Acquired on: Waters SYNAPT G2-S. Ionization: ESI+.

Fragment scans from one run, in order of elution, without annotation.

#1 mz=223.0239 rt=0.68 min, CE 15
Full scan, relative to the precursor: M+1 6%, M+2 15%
136.0358	999
142.2144	648

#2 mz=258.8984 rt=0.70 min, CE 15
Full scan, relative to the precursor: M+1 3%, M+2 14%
104.1073	999
105.1107	230
125.0012	858
126.9511	59
164.9277	52
167.9759	105
184.0722	235
200.9118	86

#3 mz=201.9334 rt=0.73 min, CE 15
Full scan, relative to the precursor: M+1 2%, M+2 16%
126.8801	999
127.0138	347
132.1033	530
143.0288	344
143.0343	869
175.1578	612
183.1942	856

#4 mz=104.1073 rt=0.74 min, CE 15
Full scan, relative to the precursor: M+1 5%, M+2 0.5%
104.1077	999
104.2883	106

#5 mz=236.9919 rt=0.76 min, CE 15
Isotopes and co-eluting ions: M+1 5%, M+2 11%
101.0722	999
106.8475	488
120.0888	674
125.0241	623
148.0758	837
159.1140	697
161.0452	372
196.0006	674
204.0312	349
205.0984	511

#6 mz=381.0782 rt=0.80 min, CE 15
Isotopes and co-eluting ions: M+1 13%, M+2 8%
112.0512	78
120.1485	56
133.0772	89
134.0195	144
138.0492	63
156.0827	81
164.0839	162
188.8631	56
214.0932	61
222.9612	71
229.8636	61
232.9032	124
257.0497	99
257.8588	76
260.0566	61
261.0903	99
263.0315	66
272.9571	76
280.7388	71
304.2484	58
305.0890	71
308.3715	58
310.6942	76
320.9905	61
323.0457	61
337.3876	66
364.8042	76
381.0779	999

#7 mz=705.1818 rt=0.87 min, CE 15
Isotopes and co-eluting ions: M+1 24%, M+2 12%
704.1986	46
705.1821	999

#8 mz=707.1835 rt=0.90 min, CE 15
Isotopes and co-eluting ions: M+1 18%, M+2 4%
133.1018	37
186.0771	21
195.9523	23
196.8806	59
290.1617	22
318.0670	32
329.0237	23
334.0980	21
335.0859	27
361.1438	27
368.1216	22
377.1473	24
414.0141	37
415.0216	21
435.0383	125
436.0403	27
464.0486	42
477.1492	26
579.0797	24
579.0941	27
581.0856	20
582.1547	21
582.1637	40
588.1907	26
592.1459	21
602.8049	21
610.1489	43
707.1849	999

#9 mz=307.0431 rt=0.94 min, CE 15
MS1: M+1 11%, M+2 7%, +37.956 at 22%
110.0326	188
130.0641	588
133.0738	431
135.0003	196
136.0897	176
143.0639	999
162.8976	212
164.1077	165
177.0313	247
178.0949	383
178.1003	299
180.9111	411
184.0612	259
190.0151	197
202.0889	306
207.1218	494
210.0607	376
219.0603	400
229.9895	341
242.8931	270
244.0992	176
246.1203	176
251.1742	270
263.8805	176
264.0183	247
270.9136	235
288.8286	188
291.1380	176

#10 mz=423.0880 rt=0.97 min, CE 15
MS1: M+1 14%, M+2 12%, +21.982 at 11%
109.0365	348
114.1022	182
122.9244	553
122.9285	423
131.0179	364
133.9641	340
141.0128	232
143.0216	265
156.8874	347
184.0472	282
191.0464	265
191.0810	232
196.8786	662
202.8895	730
207.0133	381
207.0528	265
218.8627	489
235.1188	207
247.8123	190
252.9122	456
261.0232	248
286.8921	290
304.8302	290
321.0610	331
323.0652	215
350.0660	273
365.0964	276
365.1099	999

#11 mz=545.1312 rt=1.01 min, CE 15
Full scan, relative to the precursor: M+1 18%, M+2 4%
106.0689	39
122.0703	29
136.0645	36
160.8772	44
168.0766	28
192.9787	28
195.0155	28
202.9631	34
225.0713	28
239.7610	33
260.0543	37
268.1734	29
302.0214	34
307.0486	28
329.9012	28
332.8850	29
333.0494	28
354.7790	28
384.8438	35
405.1381	36
408.9878	40
412.9864	32
416.9897	31
421.4955	34
443.7018	29
471.8200	34
522.1157	31
545.1318	999

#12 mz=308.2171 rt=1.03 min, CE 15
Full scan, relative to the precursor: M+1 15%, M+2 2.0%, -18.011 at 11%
112.1137	999
114.0915	107
116.0674	121
118.0545	107
129.1044	133
129.1355	108
130.0463	107
130.0874	209
132.0460	99
133.0748	236
142.0329	107
147.0435	119
148.0648	95
156.1036	143
176.0921	145
178.0959	218
178.9765	95
186.0256	112
198.1131	263
199.1175	162
204.1218	206
216.1229	815
217.1279	240
221.1442	174
225.1205	107
234.1303	107
251.1106	223
308.2167	109

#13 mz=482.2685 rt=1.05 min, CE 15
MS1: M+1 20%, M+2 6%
111.9914	238
131.0431	333
131.9938	245
132.0458	576
136.9344	317
150.0195	252
153.0689	371
157.0987	305
177.0333	563
178.0419	258
186.1066	298
208.1173	285
213.9835	252
230.0963	278
231.0411	999
232.1246	317
234.1388	344
257.9886	285
308.0992	265
352.2422	397
355.0786	347
362.9339	271
369.2570	245
394.1687	285
403.9766	404
405.9576	238
407.7253	252
423.9743	497

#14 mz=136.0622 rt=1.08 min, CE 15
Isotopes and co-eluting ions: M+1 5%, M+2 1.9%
110.0346	54
119.0348	999
136.0619	511

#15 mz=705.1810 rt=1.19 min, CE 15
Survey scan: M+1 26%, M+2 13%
123.0528	9
136.0632	23
151.0082	9
182.9985	9
183.0369	20
196.9614	9
250.0945	8
291.9293	12
301.8184	11
311.0720	11
315.9478	9
343.7014	10
365.1028	10
365.9758	11
366.7746	9
369.1613	12
374.7459	11
379.1133	10
415.8903	10
422.4229	10
488.2558	10
527.0535	8
562.9910	10
579.9998	14
617.6063	10
619.9163	9
647.6533	13
705.1832	999

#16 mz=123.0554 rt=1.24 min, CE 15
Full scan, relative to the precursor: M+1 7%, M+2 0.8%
123.0554	999
123.2175	210

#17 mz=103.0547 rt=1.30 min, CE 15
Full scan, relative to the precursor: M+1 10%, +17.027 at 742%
103.0531	567
103.0572	999

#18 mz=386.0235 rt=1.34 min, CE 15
107.0239	500
118.9203	618
120.0782	447
120.9643	505
134.0264	394
136.0636	648
151.9385	394
159.0918	408
167.0926	421
170.0522	447
174.0367	943
174.0423	385
177.9956	999
182.9837	406
187.1131	460
190.9475	408
206.9357	441
206.9775	539
209.9689	421
210.1115	473
211.1805	434
225.0941	434
225.9619	723
234.9982	513
257.0972	421
272.9628	421
274.9754	526
312.0827	539

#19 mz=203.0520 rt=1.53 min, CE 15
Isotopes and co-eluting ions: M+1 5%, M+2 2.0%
102.0898	999
112.1139	395
113.1156	603
117.9735	408
118.9214	708
119.0505	437
131.0512	312
141.0583	291
157.0747	389
160.0439	309
200.0585	479

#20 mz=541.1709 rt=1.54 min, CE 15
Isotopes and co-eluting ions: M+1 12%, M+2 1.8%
119.0360	15
136.0590	26
136.0632	49
137.0624	19
210.0486	30
217.0668	32
225.9675	13
226.9780	13
232.0838	15
233.0822	13
242.0073	21
266.0513	13
284.0844	19
323.9008	15
347.0886	60
348.0703	13
349.0704	20
379.1169	146
380.1241	19
382.1333	13
412.2119	13
421.9464	16
428.0356	15
458.7042	43
490.3214	15
510.1562	13
511.1524	21
541.1713	999

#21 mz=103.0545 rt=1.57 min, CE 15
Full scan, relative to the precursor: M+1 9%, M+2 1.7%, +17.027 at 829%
102.0435	234
103.0567	999

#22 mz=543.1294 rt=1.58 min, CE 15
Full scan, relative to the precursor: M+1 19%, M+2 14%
120.0802	150
136.0587	378
136.0638	263
136.9305	253
150.9436	189
165.0512	155
188.9687	163
197.9632	163
198.9761	240
210.0485	506
238.8781	159
238.9713	245
278.9829	206
281.0887	266
291.9140	219
296.9617	176
313.0892	185
329.0158	159
334.0349	172
379.1220	330
380.1193	309
380.1340	150
381.9907	202
389.8546	172
433.9735	180
472.9497	163
543.1231	600
543.1326	999

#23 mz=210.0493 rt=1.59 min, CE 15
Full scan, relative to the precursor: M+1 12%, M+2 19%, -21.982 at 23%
106.0325	348
110.0704	348
114.9990	500
119.0632	521
124.0850	326
132.9033	366
134.0306	760
135.8925	413
149.9066	348
150.0557	999
150.9051	410
158.0843	388
167.0789	389
167.8926	760
167.9204	478
182.0495	456
195.0391	630
199.9693	717

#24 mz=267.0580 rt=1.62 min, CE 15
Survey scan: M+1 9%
103.0536	821
110.0351	544
110.0710	737
112.0030	649
117.0425	649
118.0675	481
118.9211	999
121.9818	942
122.0708	586
123.0561	460
129.0782	607
133.9131	816
136.0608	649
138.0594	607
138.9294	774
150.9859	594
151.0500	942
157.9085	607
162.8237	481
168.9202	502
169.9071	649
174.8830	670
176.8568	586
194.0126	481
194.0247	480
194.1282	586
209.0890	481
216.9945	481

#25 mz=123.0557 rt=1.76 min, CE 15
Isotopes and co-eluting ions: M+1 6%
100.9825	6
103.8653	9
104.0201	10
105.0461	8
106.0291	18
111.9594	16
114.0729	6
116.0492	17
117.8478	6
119.0955	14
123.0555	999

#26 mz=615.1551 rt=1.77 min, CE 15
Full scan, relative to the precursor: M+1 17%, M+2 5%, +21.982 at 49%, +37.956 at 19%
113.0354	58
130.0502	203
131.0452	225
153.0655	56
155.0826	51
177.0327	232
178.0339	63
179.0284	84
181.0607	106
185.0377	262
186.0412	91
187.0338	71
199.0710	139
231.0430	999
232.0455	475
233.0403	369
235.0206	133
236.0231	78
237.0162	135
288.0627	113
289.0674	56
355.0729	221
356.0752	208
357.0699	387
411.0799	88
486.1129	92
597.1447	56
615.1564	67

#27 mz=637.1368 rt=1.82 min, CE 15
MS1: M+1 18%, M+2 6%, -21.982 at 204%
167.0434	85
177.0630	118
233.0018	181
234.9986	123
251.0635	156
252.0668	75
278.0736	302
279.0583	140
279.0747	66
280.0593	64
296.0847	131
317.0229	81
319.0172	66
320.0347	88
322.0309	73
362.0426	258
363.0460	270
364.0392	256
364.0503	87
377.0528	216
378.0568	314
379.0522	451
506.0974	157
507.0997	496
508.0949	655
509.0987	79
618.1296	66
637.1365	999

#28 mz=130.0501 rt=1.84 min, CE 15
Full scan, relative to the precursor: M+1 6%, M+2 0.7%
100.0246	579
100.0808	552
100.9339	657
105.9391	943
109.9649	526
111.0034	894
112.1131	500
117.8995	500
118.0701	789
118.9904	789
120.9485	999
120.9616	500
121.8459	894
123.1133	683
124.9597	552

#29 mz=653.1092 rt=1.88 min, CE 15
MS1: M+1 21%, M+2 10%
189.0254	61
254.9775	45
268.0585	42
273.0457	48
301.0392	96
312.0461	58
318.0642	65
344.0250	75
345.0245	46
346.0180	56
346.0378	52
350.0375	60
352.0528	70
380.0010	40
384.0181	38
394.0237	37
395.0266	58
522.0766	41
523.0729	207
524.0699	253
526.0681	82
528.0714	63
528.0862	93
634.0991	68
635.0891	79
636.1021	40
639.1100	41
653.1102	999

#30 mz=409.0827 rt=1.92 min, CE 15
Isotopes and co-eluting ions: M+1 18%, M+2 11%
107.0608	105
109.0762	45
113.0158	57
139.0319	104
153.0654	87
159.0217	66
185.0380	598
186.0410	81
187.0329	41
199.0710	101
231.0432	999
232.0418	96
232.0483	53
233.0387	79

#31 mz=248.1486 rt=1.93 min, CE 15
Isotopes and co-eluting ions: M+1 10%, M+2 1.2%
101.0308	186
103.0411	999
104.0420	186
117.1048	274
118.0898	186
124.0195	294
129.0715	333
131.0753	255
132.9039	224
132.9077	296
133.0495	273
144.1021	656
145.1091	213
158.0046	274
168.9850	206
170.0781	225
172.9865	343
176.9382	294
177.0837	255
178.0389	224
178.0978	245
178.1322	255
183.1451	225
187.1190	519
190.8597	264
211.2301	343
214.7597	274
220.8801	313

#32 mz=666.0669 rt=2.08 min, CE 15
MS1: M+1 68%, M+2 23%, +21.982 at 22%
110.9770	232
142.9483	201
166.0190	192
171.9511	202
172.9581	406
182.0139	249
185.0372	220
187.9680	185
196.9803	179
198.9753	188
227.9992	230
231.0425	896
240.9714	172
260.9820	189
284.0333	226
288.0639	999
289.0169	421
290.9545	323
292.9550	248
299.0022	307
317.0125	210
318.9463	202
359.9923	400
360.9989	259
362.0103	635
393.9826	184
395.9796	263
538.0342	202

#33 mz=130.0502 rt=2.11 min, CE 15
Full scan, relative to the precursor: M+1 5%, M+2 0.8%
113.9654	742
126.0006	542
127.9093	999

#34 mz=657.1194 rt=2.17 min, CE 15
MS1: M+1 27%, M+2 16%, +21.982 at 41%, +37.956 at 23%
189.0240	240
217.0540	64
223.0137	50
225.0253	95
239.0399	50
254.9819	144
254.9897	51
273.0467	97
300.0551	138
301.0358	94
301.0433	103
318.0602	132
318.0721	89
328.0558	37
332.0272	83
333.0285	49
350.0349	54
350.0435	65
352.0502	41
352.0566	45
384.0239	367
399.0327	33
528.0735	94
528.0830	125
529.0864	37
530.0655	38
639.1097	69
657.1183	999

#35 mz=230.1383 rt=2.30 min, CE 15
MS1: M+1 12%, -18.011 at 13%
108.0196	274
111.0011	435
125.0782	242
127.0335	290
129.0145	435
130.0066	306
131.9521	387
132.9057	306
133.0843	338
136.0863	306
137.0358	403
137.0701	532
139.0358	226
140.0366	242
144.0998	338
150.9115	274
157.0616	483
163.9770	403
169.0687	354
170.0854	226
170.9101	258
178.8563	419
182.9274	467
185.0356	999
185.9380	242
192.9696	370
216.0912	242
217.1049	226

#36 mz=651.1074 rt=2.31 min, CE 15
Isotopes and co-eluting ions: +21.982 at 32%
139.0180	117
142.9492	60
181.0298	118
183.0088	56
193.0287	141
214.9790	55
222.9141	56
224.9975	60
237.0179	105
266.0426	52
288.0657	97
300.0328	261
302.0467	67
312.0509	127
344.0205	356
344.0285	93
345.0215	82
346.0240	52
346.0370	82
378.0064	141
378.0504	62
448.9679	79
522.0603	192
522.0709	183
524.0618	79
633.0915	180
634.1049	78
651.1071	999

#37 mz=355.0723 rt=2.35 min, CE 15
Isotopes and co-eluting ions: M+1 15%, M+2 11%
100.0235	772
110.9755	545
114.9312	613
122.0707	659
128.0305	840
131.0453	659
134.0274	681
137.0444	545
137.9747	678
145.0077	681
147.9922	772
158.0968	659
162.0751	545
169.0936	613
182.0089	636
202.0460	840
206.9554	681
223.0754	704
225.1555	568
225.9694	590
228.1347	999
235.8334	885
236.7778	545
237.0181	590
267.8716	590
311.9464	613
321.9034	659
341.1594	590

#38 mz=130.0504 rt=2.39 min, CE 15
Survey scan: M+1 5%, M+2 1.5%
109.5834	441
113.9616	705
114.2792	911
115.9677	999

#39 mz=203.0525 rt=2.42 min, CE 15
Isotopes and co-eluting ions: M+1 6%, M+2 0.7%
103.0519	605
112.1137	969
116.0624	454
117.0567	999
121.9896	757
132.9095	484
140.9029	515
143.0862	757
144.8673	575
147.0445	484
147.8976	696
163.9265	575
163.9718	848
164.0145	605
165.9227	666
195.0364	726
199.9706	575

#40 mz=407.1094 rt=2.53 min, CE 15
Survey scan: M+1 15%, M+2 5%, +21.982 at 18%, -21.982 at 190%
158.0435	110
231.0436	49
272.0561	63
362.0881	786
363.0875	58
363.0949	83
407.1082	999

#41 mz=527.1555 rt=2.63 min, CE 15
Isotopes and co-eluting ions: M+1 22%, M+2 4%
136.0638	19
166.0140	22
179.0346	10
180.0255	16
181.0052	18
185.0420	12
192.9789	10
208.9851	12
222.0018	11
234.0679	11
265.8869	13
281.9309	11
287.9569	11
313.0583	11
347.0928	38
347.1006	17
348.9848	12
349.1020	13
365.1017	119
407.1107	20
409.0742	12
465.4760	13
467.1354	41
473.7584	16
499.1778	13
510.1436	15
518.2348	14
527.1549	999

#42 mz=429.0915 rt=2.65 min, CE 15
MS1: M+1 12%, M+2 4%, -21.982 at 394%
119.0334	163
136.0612	876
137.0462	286
137.0632	257
159.0309	220
163.9668	202
174.0459	208
174.9928	131
175.0949	126
180.0037	122
180.0094	351
180.0305	135
181.0048	181
192.9880	122
231.1179	114
233.0924	151
233.1290	175
236.0312	175
241.0029	135
276.0267	171
294.0349	212
297.1546	208
317.1959	126
327.0028	184
329.0201	151
380.1496	122
382.2432	126
429.0918	999

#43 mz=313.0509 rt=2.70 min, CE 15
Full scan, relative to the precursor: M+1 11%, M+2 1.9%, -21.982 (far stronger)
181.0098	999
210.0661	40
213.0946	42
232.8822	45

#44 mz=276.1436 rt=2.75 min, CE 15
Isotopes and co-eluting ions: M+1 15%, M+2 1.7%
112.0384	65
120.0833	93
121.0389	41
125.0166	45
128.0628	127
129.0701	45
143.0534	96
149.8333	48
151.0311	45
153.0679	70
154.0768	82
157.0208	48
164.9579	75
171.0358	139
173.0515	197
183.0372	196
184.0434	50
188.9681	41
190.1386	51
191.9702	122
191.9746	70
193.9731	55
201.0435	901
201.0494	999
201.2106	50
202.0497	271
209.1331	57
210.9676	48

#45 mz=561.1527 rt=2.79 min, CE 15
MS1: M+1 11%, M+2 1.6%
137.0461	54
159.0278	999
160.0303	320
291.0670	228
291.0735	124
292.0723	322
293.0743	86
327.0040	42

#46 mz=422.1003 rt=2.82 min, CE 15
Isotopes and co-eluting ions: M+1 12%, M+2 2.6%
137.0465	684
174.9925	563
193.0040	58
311.0314	999
312.0365	74

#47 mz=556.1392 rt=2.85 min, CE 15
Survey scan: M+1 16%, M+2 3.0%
137.0462	54
159.0279	999
291.0694	610
311.0302	75

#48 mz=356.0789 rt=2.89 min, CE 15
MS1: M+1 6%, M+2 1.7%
109.9568	74
130.0633	76
136.0623	83
137.0456	588
157.0786	126
162.0222	116
174.9931	999
175.9921	143
178.9826	176
178.9875	78
191.0203	78
191.9684	238
191.9747	162
192.9784	106
193.0030	213
200.9472	74
207.9682	953
219.9631	95
220.9966	202
221.0039	70
225.9342	76
226.9854	74
249.9722	99
296.1676	74
299.8007	76
310.9616	78
311.0273	523
311.0399	124

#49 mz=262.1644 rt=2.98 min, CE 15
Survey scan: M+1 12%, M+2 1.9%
102.8731	58
110.0379	59
120.9472	94
121.0774	70
126.9490	73
132.9014	94
134.8296	97
136.0625	99
137.0458	696
140.0825	67
144.1029	254
144.9790	56
145.0485	99
151.9200	56
155.0868	67
156.8967	59
157.0721	67
166.1002	69
174.9904	93
175.0089	53
190.9651	341
192.9808	999
193.1885	161
194.9869	64
204.8292	58
218.8917	85
232.1092	85
262.1678	111

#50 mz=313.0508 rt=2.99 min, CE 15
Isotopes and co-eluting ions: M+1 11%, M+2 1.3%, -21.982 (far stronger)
102.9255	47
129.1057	72
144.1041	42
174.9933	56
176.0730	47
181.0096	999
181.0428	56
181.1336	52
182.0118	132
198.8896	83
206.0378	41
233.9430	42
254.1241	53
270.9309	65

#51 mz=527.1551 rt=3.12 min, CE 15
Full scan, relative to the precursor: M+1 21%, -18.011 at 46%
134.0269	19
136.0610	36
138.0524	23
180.8952	20
187.0793	28
190.9825	21
192.9799	19
204.1232	19
210.0510	20
211.1249	23
219.9526	20
280.8954	31
305.0872	67
306.0848	20
309.2628	21
314.1968	25
347.0928	27
347.1009	20
357.3109	22
365.1017	162
387.0152	21
467.1318	38
467.1429	27
488.2056	20
494.9958	35
504.1985	19
512.9518	22
527.1570	999
